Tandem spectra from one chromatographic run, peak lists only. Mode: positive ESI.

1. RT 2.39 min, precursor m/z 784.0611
687.087		15
636.232		15
631.972		25
613.996		14
572.631		25
569.131		17
551.124		15
527.943		18
479.966		15
466.045		21
465.993		39
437.972		52
410.907		22
410.745		14
368.017		67
358.019		24
351.997		28
350.014		95
341.995		18
341.000		14
340.002		54
331.050		26
330.937		100
330.054		21
320.052		24
314.809		17
314.024		14
312.046		51
250.096		38
222.079		21
221.099		29
216.894		18
205.076		22
178.086		76
160.073		22
150.052		44

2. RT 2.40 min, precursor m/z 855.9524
707.367		8
643.936		11
641.994		5
629.964		8
622.865		6
620.698		5
596.749		5
582.749		6
547.925		7
545.957		13
543.986		6
527.937		12
524.927		5
498.768		5
490.869		9
485.938		5
467.994		8
467.001		12
465.993		52
448.984		12
447.989		39
418.809		9
410.912		13
385.069		6
368.018		23
350.007		16
348.940		9
332.950		12
331.066		12
330.938		100
330.050		9
312.929		21
232.955		5
232.080		9
216.908		15
212.833		6

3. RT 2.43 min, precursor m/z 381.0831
362.008		5
344.341		5
323.138		17
322.863		33
304.833		14
284.953		12
262.892		6
245.923		38
244.924		17
242.881		30
239.122		24
227.860		5
221.127		5
220.924		85
218.045		21
216.977		7
209.027		8
204.952		6
202.910		100
202.074		18
200.924		69
187.140		7
186.910		15
184.911		25
180.980		10
179.093		9
150.061		14
136.925		9
136.062		77
129.138		34
123.057		27
120.046		23
119.986		6
109.035		7
108.046		24
105.073		14

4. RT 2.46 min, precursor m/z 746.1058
594.026		5
576.013		5
507.993		2
478.032		2
429.040		2
428.041		5
411.030		2
410.035		6
401.018		3
400.021		12
398.058		3
382.013		2
372.089		2
330.063		7
321.064		4
320.057		26
312.048		7
304.051		4
303.048		18
302.044		100
276.066		6
258.052		4
240.075		3
222.084		5
205.065		3
204.067		6
178.088		10
176.993		7
162.045		3
151.058		5
150.057		38
137.065		2
136.063		30
124.039		2
109.049		3
108.045		26

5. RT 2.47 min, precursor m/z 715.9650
502.797		15
467.250		14
448.861		16
444.700		12
430.841		13
406.980		16
405.967		49
404.827		19
398.158		12
389.965		27
388.897		21
387.973		11
387.920		11
386.915		21
386.708		9
384.962		15
376.841		20
370.898		32
369.905		9
368.894		100
368.010		26
350.888		64
350.007		28
338.861		12
332.870		24
320.861		33
288.936		34
270.917		32
254.865		46
252.907		77
250.094		63
236.850		86
174.897		22
158.885		58
156.888		56
136.064		20

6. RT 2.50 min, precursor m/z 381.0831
331.047		3
330.307		3
324.981		5
322.859		3
289.037		3
280.929		10
274.921		10
264.870		14
262.871		5
250.915		6
242.852		10
237.990		8
220.917		84
203.215		12
203.055		5
202.910		100
201.917		13
200.917		19
198.883		7
190.958		3
186.909		16
186.080		7
182.080		9
177.022		10
164.880		3
162.966		10
148.067		7
138.007		9
137.062		30
136.937		21
136.064		98
129.140		9
127.069		11
122.953		5
119.052		10
112.111		10

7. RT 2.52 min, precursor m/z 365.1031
324.855		6
300.212		7
269.939		28
251.943		20
239.249		13
232.861		27
232.094		12
229.928		24
225.095		14
221.151		6
220.922		100
214.858		92
214.065		9
212.917		20
203.032		8
202.991		7
202.909		77
201.861		21
197.856		8
191.086		24
184.905		14
178.925		8
178.045		6
175.806		7
157.825		6
152.900		23
151.902		14
150.910		9
142.909		6
136.064		94
123.085		6
122.954		53
120.961		29
108.049		6
106.959		6
102.942		48

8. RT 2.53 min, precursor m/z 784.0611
745.777		15
669.020		15
644.030		15
631.987		35
600.015		10
585.992		21
529.738		21
528.959		12
516.956		13
465.995		9
454.029		23
447.983		25
444.921		10
439.975		12
437.991		31
436.986		10
370.019		9
368.018		37
357.026		23
352.001		13
350.108		14
350.010		53
339.999		100
330.947		71
314.026		36
302.044		28
296.022		11
250.093		14
228.900		20
223.080		22
216.911		62
214.070		15
178.086		14
160.072		11
150.058		12
136.057		12

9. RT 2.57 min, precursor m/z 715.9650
702.050		15
635.965		16
600.816		30
523.772		17
503.879		24
500.818		19
487.929		28
485.934		42
466.871		11
456.777		16
440.789		12
423.995		13
422.783		17
407.840		15
406.978		28
405.974		43
374.826		27
370.890		31
368.894		94
350.881		100
350.118		12
336.842		12
320.867		24
290.932		31
288.938		27
270.915		76
266.854		36
256.852		46
254.868		40
251.095		23
250.102		39
236.853		36
232.079		15
174.899		62
156.887		64
136.063		30

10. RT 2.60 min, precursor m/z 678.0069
580.760		8
501.976		14
466.003		23
461.700		14
447.989		21
426.945		8
412.900		9
410.916		45
386.020		9
369.031		15
368.016		23
351.037		15
350.006		53
332.926		11
331.942		10
330.938		100
330.063		98
314.939		22
312.929		14
312.052		50
298.897		12
282.915		24
270.912		11
270.040		12
251.164		15
232.083		9
228.912		10
216.906		51
214.945		46
198.897		13
177.063		9
174.023		16
171.119		19
136.935		29
136.063		22
134.986		38

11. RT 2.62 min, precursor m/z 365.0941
351.004		4
303.902		3
282.878		4
245.875		7
238.908		15
234.876		18
233.055		9
232.867		30
228.931		6
222.887		8
220.923		38
219.073		22
218.857		4
214.863		13
212.064		11
205.950		4
204.257		9
203.055		14
202.909		100
202.082		7
198.886		4
189.016		7
183.016		26
182.973		7
182.911		18
179.084		5
164.867		27
156.909		8
136.928		16
136.061		75
126.059		16
125.880		3
123.910		3
119.036		10
118.914		30
108.049		17

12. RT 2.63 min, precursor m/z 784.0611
731.870		18
671.025		17
631.971		19
589.630		20
577.285		22
535.964		30
518.992		26
494.743		29
466.000		42
448.984		48
447.986		27
439.099		30
437.979		23
432.794		24
412.916		37
392.724		19
368.024		50
357.012		21
344.017		26
340.009		100
332.071		22
331.956		43
330.947		42
330.047		23
314.927		31
302.047		24
240.091		33
232.963		34
232.094		29
222.076		79
204.059		23
178.087		41
176.006		48
175.087		24
150.057		24
136.059		30

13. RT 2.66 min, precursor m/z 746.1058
711.069		2
594.037		3
576.011		2
508.020		1
428.026		2
411.036		2
410.031		3
401.015		3
400.019		10
397.998		2
382.000		2
374.044		2
321.064		4
320.053		41
312.051		4
303.052		15
302.260		2
302.046		100
294.074		1
284.029		2
276.066		6
259.048		2
258.060		3
222.076		5
204.067		10
178.092		4
177.001		8
160.071		2
151.060		2
150.055		46
148.067		2
137.064		5
136.061		39
109.046		3
108.083		3
108.047		8

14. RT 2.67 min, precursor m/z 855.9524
660.640		11
644.631		18
620.086		8
571.631		15
553.153		12
545.963		10
527.944		8
508.868		12
480.884		11
465.995		100
448.999		10
447.993		59
418.811		18
414.068		16
411.414		7
410.901		44
408.006		11
392.913		9
376.833		9
368.016		17
350.011		41
332.948		11
330.933		91
330.061		39
314.934		14
314.882		22
312.926		28
312.046		15
232.962		9
232.082		13
214.943		17
175.017		10
174.892		8
150.057		24
136.064		8
134.980		9

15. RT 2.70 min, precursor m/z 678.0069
600.730		13
522.799		18
467.263		10
447.984		32
412.896		8
410.912		35
402.842		10
392.893		13
388.673		16
384.904		9
369.020		12
368.937		20
352.007		9
351.010		8
350.013		39
332.952		16
331.057		9
330.940		100
330.058		56
314.926		9
312.054		72
300.788		9
295.932		12
282.916		11
251.088		11
250.088		11
232.077		16
228.919		16
216.901		19
214.068		40
204.079		8
176.989		16
136.072		23
134.986		47
119.036		17
109.026		14

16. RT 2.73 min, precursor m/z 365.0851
361.720		5
339.337		4
304.879		13
294.829		15
294.005		4
269.960		7
248.918		9
244.906		18
242.890		5
232.869		5
231.885		5
221.850		5
220.921		100
215.869		24
214.862		15
208.815		4
208.267		5
206.950		20
202.906		55
202.074		17
200.912		15
187.109		5
186.929		23
184.897		31
182.908		59
176.891		20
174.085		6
160.929		15
159.925		23
159.084		41
154.915		13
152.907		43
136.118		4
136.063		88
118.921		53
108.042		9

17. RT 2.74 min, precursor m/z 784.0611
748.924		22
688.593		24
631.977		28
552.190		22
527.938		52
519.761		17
486.863		20
472.922		26
467.979		40
466.001		43
448.987		38
437.984		36
418.975		36
418.891		17
383.161		20
369.030		33
368.022		44
358.024		23
351.022		18
350.005		69
343.838		19
340.004		47
330.942		59
330.053		16
312.926		71
302.049		41
276.063		18
250.087		42
214.957		28
202.042		43
178.084		100
178.040		18
136.071		58
134.986		20
129.103		15
117.049		14

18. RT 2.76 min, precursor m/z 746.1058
594.035		4
514.050		3
508.004		4
496.043		2
428.035		3
410.026		3
400.023		15
399.152		2
330.058		4
321.053		3
320.056		21
312.048		7
304.053		4
303.045		19
302.251		2
302.045		100
301.059		3
294.056		2
284.033		7
276.065		7
223.077		2
222.078		3
205.073		2
204.067		10
186.044		2
178.087		9
176.993		4
162.042		4
160.075		2
151.061		4
150.055		37
137.062		3
136.063		46
127.040		2
119.036		2
108.045		16

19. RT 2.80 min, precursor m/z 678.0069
562.678		14
521.712		29
482.814		16
465.998		16
450.260		25
449.976		17
448.700		15
421.832		18
418.942		18
418.779		23
410.909		22
402.856		27
368.011		14
350.009		31
346.997		18
334.901		18
332.939		16
331.081		18
330.944		57
330.062		68
320.034		21
312.940		23
312.047		82
302.040		16
266.070		18
250.972		16
250.102		36
218.898		23
216.907		100
214.072		92
211.157		14
186.075		12
174.021		41
137.062		15
136.059		24
134.981		25

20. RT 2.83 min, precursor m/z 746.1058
594.017		4
576.999		1
576.015		2
507.996		2
489.993		3
478.029		4
437.094		2
428.042		5
411.026		2
410.034		6
401.026		2
400.026		13
321.058		6
320.056		35
312.048		9
304.056		3
303.048		12
302.686		2
302.044		100
294.057		2
277.069		4
276.068		5
258.049		5
222.074		2
204.065		6
203.079		2
179.094		2
178.089		3
176.993		3
160.075		3
151.060		3
150.056		30
137.065		1
136.063		44
108.046		8
106.028		2

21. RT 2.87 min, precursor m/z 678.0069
561.689		19
520.794		10
481.728		12
468.993		6
466.211		7
465.992		26
449.975		20
447.988		9
411.921		16
410.902		15
380.869		7
368.026		8
366.926		10
350.005		43
346.981		6
332.948		15
331.060		6
330.936		100
330.065		78
314.934		9
313.007		7
312.926		19
312.056		54
310.906		16
299.895		9
290.890		12
250.095		34
232.962		9
216.910		39
214.945		19
203.220		8
174.024		32
136.939		16
136.063		18
135.985		15
122.986		16

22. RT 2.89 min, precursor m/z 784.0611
754.035		25
609.720		20
554.711		13
475.054		19
474.964		16
466.976		17
465.982		16
447.985		17
447.931		14
378.130		29
371.026		31
358.007		18
351.234		23
351.013		33
350.013		11
341.997		21
340.003		100
331.957		17
331.059		24
330.941		31
330.058		43
327.970		12
312.922		36
302.036		40
250.092		25
222.081		15
216.894		31
204.075		12
195.088		12
178.094		25
174.020		17
150.049		20
137.068		41
136.062		15
129.169		12
110.071		24

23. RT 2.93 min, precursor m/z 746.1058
711.055		2
594.022		3
534.149		2
514.051		2
496.048		3
490.003		2
479.993		3
428.038		9
419.075		1
410.027		2
400.019		11
372.086		2
330.055		5
321.061		2
320.054		38
313.050		2
312.051		3
304.050		2
303.049		13
302.046		100
276.071		10
258.056		3
222.081		5
204.069		5
196.104		2
178.089		7
176.996		3
162.041		4
151.059		3
150.122		1
150.055		31
148.043		2
137.063		4
136.063		37
126.055		2
108.046		7

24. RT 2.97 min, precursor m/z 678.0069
624.332		8
614.759		13
566.897		10
563.755		6
509.697		5
501.787		8
488.017		9
484.813		7
465.985		15
448.772		10
447.981		56
410.913		16
404.013		5
370.038		9
368.020		31
349.995		17
348.933		20
334.933		7
332.937		8
331.261		8
331.181		5
331.065		9
330.940		100
330.063		90
313.917		8
312.914		10
312.053		39
300.891		13
292.098		7
232.077		18
216.904		66
214.956		13
214.069		11
174.021		12
136.062		62
134.987		15

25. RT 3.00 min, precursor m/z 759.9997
587.699		21
583.982		16
549.977		23
523.732		24
502.765		11
486.000		14
466.936		11
452.988		23
451.995		100
434.896		14
432.986		22
431.999		42
413.990		19
413.921		30
412.979		13
412.932		27
402.955		28
395.919		13
394.916		35
376.902		26
354.894		18
335.957		16
316.926		33
316.797		30
312.059		32
301.952		12
300.904		11
298.888		31
279.994		28
273.125		11
258.977		26
218.927		10
176.094		25
159.064		12
150.089		12
136.063		57

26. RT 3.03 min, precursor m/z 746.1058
631.108		3
594.017		6
586.838		4
577.101		2
577.016		3
478.028		3
442.028		2
437.111		3
435.094		2
431.055		2
428.037		3
410.023		3
400.028		8
321.059		4
320.057		30
312.055		5
304.045		2
303.047		18
302.257		2
302.044		100
276.061		7
258.061		2
240.088		3
222.079		8
205.072		2
204.066		11
196.095		4
190.092		2
178.086		3
176.994		2
160.082		2
151.058		2
150.055		27
136.063		24
109.046		2
108.047		7

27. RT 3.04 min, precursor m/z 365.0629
269.950		13
264.847		5
258.904		4
244.873		8
234.868		7
232.868		7
228.923		4
228.849		5
222.879		8
220.923		31
218.879		17
214.864		10
214.066		5
202.908		36
200.919		5
193.016		10
190.941		10
186.210		3
184.905		10
182.911		18
177.222		5
174.878		11
173.966		5
168.913		6
160.063		7
158.985		9
158.056		13
152.902		4
149.870		3
137.135		3
137.066		14
136.063		100
119.034		28
114.997		4
110.004		7
108.040		6

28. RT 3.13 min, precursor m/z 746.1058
729.085		2
712.031		2
595.029		3
594.025		4
578.023		2
514.043		3
507.995		3
428.034		5
419.076		2
410.026		5
400.023		8
383.228		2
330.060		2
321.059		5
320.054		36
313.049		2
312.051		10
304.047		2
303.043		16
302.046		100
276.065		9
274.050		3
258.043		2
222.077		5
221.083		2
204.069		16
192.057		1
178.087		3
178.047		2
163.062		2
160.076		1
152.056		2
150.057		35
148.078		1
136.063		30
108.043		12

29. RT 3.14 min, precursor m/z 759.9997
654.775		16
604.725		15
549.978		27
531.951		28
527.650		17
512.986		13
512.711		20
486.009		22
483.264		18
453.006		27
452.001		100
434.005		12
432.994		38
431.994		85
414.928		23
414.036		14
413.935		21
412.928		33
396.913		31
394.931		25
387.745		26
364.924		23
352.914		34
318.912		44
317.055		14
314.949		23
312.045		15
298.904		61
280.896		12
272.941		23
258.008		25
256.006		19
254.870		12
218.936		33
214.066		33
136.067		36

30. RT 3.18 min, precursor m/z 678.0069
632.913		9
540.696		25
525.791		9
509.825		10
498.803		19
484.776		14
447.985		20
430.835		21
429.981		10
414.910		19
410.912		26
407.837		23
370.104		11
370.018		23
368.004		10
353.132		8
352.896		28
351.082		13
350.008		72
330.942		100
330.064		37
327.076		8
312.930		15
312.045		35
282.917		16
270.049		21
233.967		12
218.042		12
216.907		51
214.948		17
211.134		8
172.003		18
139.050		27
136.059		59
134.984		7
119.011		19

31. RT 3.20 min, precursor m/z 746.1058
594.017		2
576.005		4
514.050		2
508.993		3
489.999		5
437.101		3
428.044		2
424.005		3
420.823		2
411.025		2
410.028		8
400.023		10
397.981		3
331.064		4
321.050		3
320.053		38
312.056		12
303.051		8
302.045		100
301.064		5
284.034		6
276.062		9
240.051		2
222.071		3
205.069		3
204.065		5
196.097		2
179.089		2
178.087		3
176.063		3
160.078		4
150.056		37
136.063		50
124.074		4
122.062		2
108.046		10

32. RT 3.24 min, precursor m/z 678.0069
575.264		7
481.733		34
473.819		8
456.737		25
447.997		18
421.824		15
414.815		15
409.819		8
408.779		25
387.989		11
371.996		7
364.993		14
350.006		15
349.099		10
348.945		18
332.928		11
331.945		38
330.942		35
330.070		100
315.281		17
312.934		17
312.048		20
300.897		19
232.952		16
229.158		17
228.907		8
216.904		52
214.954		9
214.066		20
176.014		29
174.011		19
171.114		10
136.982		11
136.937		14
136.059		23
134.980		12

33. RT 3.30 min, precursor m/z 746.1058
711.077		2
594.026		3
577.014		2
576.013		2
508.001		5
496.054		4
489.976		4
477.990		2
437.108		2
428.040		3
411.042		2
410.034		9
400.024		22
372.086		2
330.060		3
322.053		2
321.061		6
320.057		23
312.050		2
303.047		11
302.256		2
302.044		100
284.033		2
277.069		2
276.065		8
258.045		2
222.071		4
221.097		4
204.066		5
178.088		11
176.999		3
176.067		4
160.079		2
150.056		19
136.062		39
108.047		10

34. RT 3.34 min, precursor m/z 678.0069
604.647		43
527.799		24
501.815		30
482.798		21
481.733		18
477.050		17
449.973		25
447.992		41
436.896		20
416.780		37
410.911		52
402.823		54
402.715		25
402.445		47
378.235		51
368.039		66
349.999		40
338.962		26
332.022		20
330.933		96
330.059		64
313.050		34
312.916		32
312.051		48
300.893		100
296.858		40
292.078		50
232.076		77
216.904		54
165.057		81
137.068		45
136.925		31
136.068		46
129.147		17
122.983		51
112.051		60

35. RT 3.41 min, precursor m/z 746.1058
595.031		5
594.018		12
560.002		3
514.041		3
513.949		3
496.030		9
489.988		8
477.964		5
438.102		4
437.097		3
428.047		3
410.029		6
400.026		12
354.080		5
321.040		3
320.056		43
312.050		5
304.046		3
303.045		14
302.043		100
277.066		4
276.068		7
258.056		3
222.080		13
216.026		5
205.071		3
204.065		13
178.084		24
176.996		6
169.084		3
150.058		39
136.062		37
124.038		7
122.060		5
114.051		3
108.045		11

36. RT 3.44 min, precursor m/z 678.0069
657.082		28
616.879		18
600.772		22
584.753		61
579.842		19
579.315		17
547.964		32
523.667		15
510.849		57
502.829		23
482.757		56
480.738		20
465.998		100
456.936		15
447.992		50
410.887		57
410.024		69
402.846		14
368.020		19
351.336		13
350.005		59
331.778		18
331.054		42
330.943		66
330.062		42
313.062		47
312.941		27
311.896		16
310.171		14
300.332		15
202.075		26
178.945		24
165.103		55
136.062		32
134.987		72
108.049		56

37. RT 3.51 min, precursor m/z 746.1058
729.056		2
671.744		2
594.037		5
578.103		2
514.051		3
508.010		2
490.004		6
456.769		2
428.031		2
410.029		10
400.023		12
372.086		2
363.997		3
330.065		3
321.066		4
320.056		35
318.062		2
312.054		5
304.048		3
303.047		18
302.979		2
302.044		100
284.036		3
276.061		7
239.094		2
232.079		4
222.073		3
205.067		6
204.066		16
178.088		10
176.992		6
150.055		14
137.059		4
136.063		43
109.052		4
108.043		8

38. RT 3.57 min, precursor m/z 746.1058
731.090		2
594.021		3
576.018		4
544.781		2
508.021		3
428.023		4
410.032		8
400.014		6
397.999		6
383.030		3
331.073		2
325.771		2
320.054		22
313.039		3
312.044		10
304.066		3
303.048		11
302.248		2
302.044		100
285.113		2
284.023		3
276.069		3
240.086		4
222.079		5
221.092		4
204.062		3
178.086		5
176.993		3
158.054		3
154.086		2
151.060		7
150.056		32
137.064		2
136.062		32
108.051		7
106.029		4

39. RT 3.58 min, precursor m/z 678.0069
659.068		8
604.722		16
574.722		27
570.336		13
540.740		13
501.817		25
482.780		10
481.732		15
465.995		18
461.703		18
447.986		19
447.153		25
418.913		25
418.783		21
410.901		18
406.039		8
391.874		9
386.319		7
351.993		7
351.948		9
348.952		7
330.937		71
330.051		12
313.048		20
312.048		9
292.976		18
281.915		8
268.127		28
250.971		20
249.162		36
216.902		97
152.060		26
136.926		60
136.059		100
134.984		15
110.080		7

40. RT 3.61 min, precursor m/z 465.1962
448.179		22
447.188		22
416.154		17
392.142		36
391.766		18
390.124		80
373.133		17
366.758		22
362.094		43
361.078		20
345.067		22
334.802		28
329.080		20
327.148		27
324.839		43
310.141		90
309.140		78
297.100		54
296.102		43
295.808		21
284.130		18
283.117		78
282.117		100
281.102		74
280.099		65
276.815		29
270.068		20
254.069		18
251.086		22
242.114		19
240.066		28
230.873		18
227.095		24
181.068		23
162.067		20
137.053		29

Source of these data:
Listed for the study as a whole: Human, Rat, Mouse, Monkey
MS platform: 6530 QTOF/MS
This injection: material: liver microsomes; time: 4 h
Dataset: sildenafil citrate in vitro metabolism data at human, rat, mouse, monkey, dog microsome
